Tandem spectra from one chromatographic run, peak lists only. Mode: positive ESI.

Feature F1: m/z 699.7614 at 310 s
++ [4-15%]: 199.1085 / 227.1031 / 518.2337 / 536.2748 / 541.2691 / 598.2897 / 598.7870 / 646.2928 | +++ [15-50%]: 356.1450 / 455.2137 / 467.7358 / 608.2987 | ++++ [50-100%]: 607.2963 / 607.7966

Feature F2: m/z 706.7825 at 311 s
+++ [15-50%]: 185.1660 / 213.1597 / 258.1083 / 329.1827 / 410.2393 / 429.2508 / 540.2763 / 607.2962 / 670.3215 | ++++ [50-100%]: 313.1507 / 412.2174 / 428.2492 / 541.3327 / 669.3182

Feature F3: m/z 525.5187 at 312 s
++ [4-15%]: 217.1357 / 223.1552 / 230.1573 / 251.1515 / 279.1443 / 364.1827 / 384.1898 / 437.2459 / 467.2784 / 496.2771 | +++ [15-50%]: 383.1920 / 495.2735 | ++++ [50-100%]: 229.1553 / 382.1899

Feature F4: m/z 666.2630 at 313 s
++ [4-15%]: 240.1353 / 260.1978 / 332.1967 / 441.2101 / 501.2800 / 558.5438 / 574.8126 / 611.3130 | +++ [15-50%]: 185.1286 / 512.2449 / 573.8117 / 574.3131 | ++++ [50-100%]: 500.2761 / 500.7785

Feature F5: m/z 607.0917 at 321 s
++ [4-15%]: 309.1550 / 384.1881 / 402.2140 / 411.2227 / 437.7356 / 450.7425 / 459.7463 | +++ [15-50%]: 211.1434 / 251.1502 / 383.1928 / 392.2191 / 496.2768 | ++++ [50-100%]: 382.1901 / 495.2730

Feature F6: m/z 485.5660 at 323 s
+++ [15-50%]: 199.1084 / 239.1500 / 288.1336 / 316.1299 / 328.1990 / 334.6793 / 408.2013 / 413.1818 / 429.2385 / 429.7418 / 444.2918 / 445.2971 | ++++ [50-100%]: 227.1032 / 428.7380

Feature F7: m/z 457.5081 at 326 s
++ [4-15%]: 186.1670 / 199.1800 / 214.1636 / 227.1772 / 231.1703 / 246.1889 / 295.0598 / 326.2452 / 340.1591 / 344.2533 | ++++ [50-100%]: 185.1653 / 213.1600 / 245.1860

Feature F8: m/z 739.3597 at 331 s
+++ [15-50%]: 199.1805 / 227.1754 / 257.1246 / 299.1705 / 356.1457 / 384.2596 / 385.1827 / 413.2582 / 455.2131 / 497.3414 / 525.3384 / 568.2955 | ++++ [50-100%]: 341.2181 / 412.2542

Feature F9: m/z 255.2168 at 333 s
+ [0-4%]: 182.0705 / 226.0613 | ++ [4-15%]: 171.0805 / 184.0522 / 197.0600 / 198.0680 / 200.0786 / 209.0613 / 228.0737 / 238.0574 | +++ [15-50%]: 181.0653 / 237.0549 | ++++ [50-100%]: 199.0755 / 227.0702

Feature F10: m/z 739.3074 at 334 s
++ [4-15%]: 199.0765 / 227.0697 / 237.0519 / 299.1708 / 341.2169 / 356.1423 / 373.1700 / 412.2619 / 486.2624 / 497.3394 / 569.2941 | +++ [15-50%]: 256.0675 | ++++ [50-100%]: 255.0651

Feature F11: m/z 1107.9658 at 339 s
++ [4-15%]: 259.0821 / 321.0809 / 381.3149 / 441.3646 / 458.3711 / 571.3973 / 597.3769 / 615.3887 / 633.3975 | +++ [15-50%]: 422.3498 / 440.3596 / 457.3666 | ++++ [50-100%]: 421.3455 / 439.3561

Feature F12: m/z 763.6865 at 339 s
++ [4-15%]: 219.1343 / 316.1658 / 388.1502 / 510.2915 / 629.3642 / 658.3635 | +++ [15-50%]: 169.0974 / 282.1807 / 376.1864 / 388.2255 / 534.2911 / 544.2748 / 657.3603 | ++++ [50-100%]: 387.2238

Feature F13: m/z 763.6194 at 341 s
++ [4-15%]: 229.1185 / 316.1652 / 376.1869 / 431.1917 / 473.2380 / 510.2911 / 545.2783 | +++ [15-50%]: 169.0974 / 282.1808 / 388.2263 / 534.2902 / 544.2744 / 657.3603 | ++++ [50-100%]: 387.2231

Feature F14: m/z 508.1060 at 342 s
+ [0-4%]: 229.1184 / 345.1400 / 493.2515 | ++ [4-15%]: 218.1373 / 246.1310 / 264.1408 / 361.1923 / 393.2010 | +++ [15-50%]: 263.1379 / 360.1906 / 392.1972 | ++++ [50-100%]: 217.1334 / 245.1283

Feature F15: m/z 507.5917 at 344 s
+ [0-4%]: 393.1994 | ++ [4-15%]: 218.1371 / 264.1419 / 361.1937 | +++ [15-50%]: 246.1314 / 263.1392 / 360.1908 / 392.1959 | ++++ [50-100%]: 217.1335 / 245.1284

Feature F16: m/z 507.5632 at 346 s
+ [0-4%]: 410.2058 / 453.3424 | ++ [4-15%]: 218.1359 / 228.1782 / 264.1410 / 361.1928 / 393.1979 | +++ [15-50%]: 227.1764 / 246.1308 / 263.1387 / 360.1903 / 392.1954 | ++++ [50-100%]: 217.1334 / 245.1284

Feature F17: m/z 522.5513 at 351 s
+++ [15-50%]: 159.0916 / 170.0604 / 283.1225 / 320.1137 / 328.1434 / 336.1376 / 346.1732 / 356.1389 / 373.1636 / 376.1298 / 377.1335 | ++++ [50-100%]: 214.0978 / 319.1106 / 345.1703

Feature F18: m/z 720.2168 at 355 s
++ [4-15%]: 199.1081 / 277.1187 / 296.1975 / 316.1645 / 360.1905 / 375.1740 / 445.2113 | +++ [15-50%]: 279.1688 / 280.1289 / 374.1693 / 487.2535 / 506.2651 | ++++ [50-100%]: 227.1024 / 505.2643

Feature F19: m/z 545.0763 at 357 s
++ [4-15%]: 219.1488 / 240.0977 / 245.1322 / 283.0591 / 327.1265 / 338.1005 / 376.1839 / 440.2127 | +++ [15-50%]: 258.1088 / 355.1234 / 373.1340 / 468.2107 / 486.2188 | ++++ [50-100%]: 244.1294

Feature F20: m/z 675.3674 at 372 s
++ [4-15%]: 169.0965 / 229.1183 / 245.1279 / 316.1645 / 326.1692 / 376.1857 / 397.2093 / 448.2632 / 473.2399 / 544.2760 / 675.3693 | +++ [15-50%]: 301.1948 / 447.2588 | ++++ [50-100%]: 300.1917

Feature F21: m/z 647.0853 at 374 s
++ [4-15%]: 199.1803 / 213.1602 / 248.1468 / 326.2435 / 445.3170 / 474.3150 / 572.3791 | +++ [15-50%]: 219.1492 / 227.1750 / 244.1292 / 361.2305 / 473.3109 | ++++ [50-100%]: 247.1439 / 360.2276

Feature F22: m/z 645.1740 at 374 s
++ [4-15%]: 213.1603 / 245.1322 / 248.1469 / 326.2428 / 445.3166 / 474.3148 / 573.2502 | +++ [15-50%]: 219.1492 / 227.1755 / 244.1292 / 361.2304 / 473.3116 | ++++ [50-100%]: 247.1441 / 360.2282

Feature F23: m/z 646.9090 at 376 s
++ [4-15%]: 213.1602 / 248.1463 / 326.2439 / 445.3164 / 474.3131 / 572.3789 / 573.2502 | +++ [15-50%]: 219.1490 / 227.1749 / 244.1293 / 361.2307 / 473.3108 | ++++ [50-100%]: 247.1439 / 360.2277

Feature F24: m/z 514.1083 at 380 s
++ [4-15%]: 299.2162 / 468.2796 | +++ [15-50%]: 189.0735 / 199.1806 / 205.0969 / 238.1190 / 276.1327 / 327.2012 / 355.1971 / 426.2339 | ++++ [50-100%]: 188.0710 / 227.1750 / 256.1286 / 298.2128

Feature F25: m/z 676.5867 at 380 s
++ [4-15%]: 264.1050 / 396.1914 / 414.2027 / 465.2098 | +++ [15-50%]: 221.1285 / 235.1069 / 249.1238 / 267.1330 / 346.1391 / 364.1492 / 410.1696 / 493.2046 / 511.2177 | ++++ [50-100%]: 263.1020

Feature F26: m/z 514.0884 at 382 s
++ [4-15%]: 328.2057 | +++ [15-50%]: 199.1806 / 238.1183 / 398.2381 / 426.2342 / 427.2360 | ++++ [50-100%]: 188.0710 / 205.0969 / 227.1754 / 256.1284 / 276.1342 / 298.2125 / 327.2019 / 355.1972

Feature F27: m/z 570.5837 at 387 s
++ [4-15%]: 185.0744 / 258.1106 / 283.0559 / 453.2401 / 507.2569 / 516.3055 / 517.3075 / 535.3196 / 553.3319 | +++ [15-50%]: 412.2094 / 452.2401 / 534.3184 | ++++ [50-100%]: 184.0732 / 552.3289

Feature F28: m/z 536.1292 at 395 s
+++ [15-50%]: 211.1443 / 276.1338 / 277.1180 / 294.1443 / 310.2128 / 353.2544 / 367.2332 / 392.2001 / 393.2490 / 450.2705 | ++++ [50-100%]: 226.1188 / 268.1651 / 374.1713 / 391.1975

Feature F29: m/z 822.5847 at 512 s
++ [4-15%]: 237.1140 / 294.1002 / 380.1628 / 398.1724 / 568.2150 / 603.2338 | +++ [15-50%]: 236.1098 / 294.1349 / 311.1082 / 567.2112 / 586.2236 | ++++ [50-100%]: 293.0978 / 293.1321 / 585.2213

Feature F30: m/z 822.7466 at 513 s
++ [4-15%]: 188.0555 / 237.1133 / 294.1013 / 380.1639 / 398.1729 / 568.2148 | +++ [15-50%]: 294.1348 / 311.1082 / 567.2108 / 586.2250 | ++++ [50-100%]: 236.1102 / 293.0981 / 293.1316 / 585.2219

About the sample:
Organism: Sorangium cellulosum
Acquired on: maXis 4G
Run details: extract: culture extract; strain: So ceGT47; method: SPL-MS2; medium: A medium
Data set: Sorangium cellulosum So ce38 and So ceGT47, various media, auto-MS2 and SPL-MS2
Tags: myxobacteria, Sorangium cellulosum, SPL-MS2
Repository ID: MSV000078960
